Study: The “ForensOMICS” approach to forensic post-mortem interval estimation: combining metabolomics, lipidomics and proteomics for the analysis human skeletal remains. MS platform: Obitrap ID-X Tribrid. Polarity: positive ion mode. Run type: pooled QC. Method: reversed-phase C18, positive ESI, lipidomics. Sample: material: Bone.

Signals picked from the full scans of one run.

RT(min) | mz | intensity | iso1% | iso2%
9.16 | 859.1031 | 8.0e5 | - | -
9.16 | 820.0117 | 7.4e5 | - | -
9.17 | 1169.8521 | 1.7e6 | - | -
9.17 | 827.7013 | 1.6e6 | 55 | -
9.17 | 1184.8436 | 1.5e6 | - | -
9.17 | 842.7025 | 1.2e6 | 74 | -
9.17 | 621.5450 | 9.8e5 | - | -
9.17 | 854.7048 | 8.6e5 | - | -
9.17 | 881.1159 | 7.1e5 | - | -
9.17 | 980.8390 | 7.0e5 | - | -
9.17 | 845.6462 | 5.1e5 | - | -
9.18 | 897.7553 | 1.8e6 | - | -
9.18 | 759.6103 | 1.5e6 | 51 | -
9.18 | 871.7361 | 9.4e5 | - | -
9.18 | 584.4365 | 7.4e5 | - | -
9.18 | 743.5795 | 5.8e5 | - | -
9.19 | 666.6029 | 2.3e6 | 42 | -
9.19 | 945.7504 | 1.6e6 | - | -
9.19 | 698.2545 | 6.9e5 | - | -
9.19 | 469.3928 | 5.7e5 | - | -
9.19 | 596.3775 | 5.7e5 | - | -
9.20 | 873.6774 | 7.3e5 | - | -
9.20 | 933.7128 | 7.1e5 | - | -
9.21 | 816.7025 | 1.9e6 | - | -
9.21 | 785.6250 | 1.1e6 | 70 | -
9.21 | 439.3826 | 6.0e5 | - | -
9.21 | 699.2558 | 5.3e5 | - | -
9.22 | 666.1310 | 8.2e5 | - | -
9.23 | 973.7867 | 1.9e6 | - | -
9.23 | 869.7248 | 1.6e6 | 57 | -
9.23 | 698.6073 | 1.4e6 | 42 | -
9.23 | 934.7273 | 7.4e5 | - | -
9.23 | 821.6683 | 6.2e5 | - | -
9.23 | 776.5720 | 5.8e5 | - | -
9.24 | 664.5871 | 7.8e5 | - | -
9.24 | 916.7212 | 7.2e5 | - | -
9.24 | 777.6428 | 6.3e5 | - | -
9.24 | 994.7513 | 5.5e5 | - | -
9.24 | 961.7437 | 5.1e5 | - | -
9.25 | 943.7199 | 1.5e6 | - | -
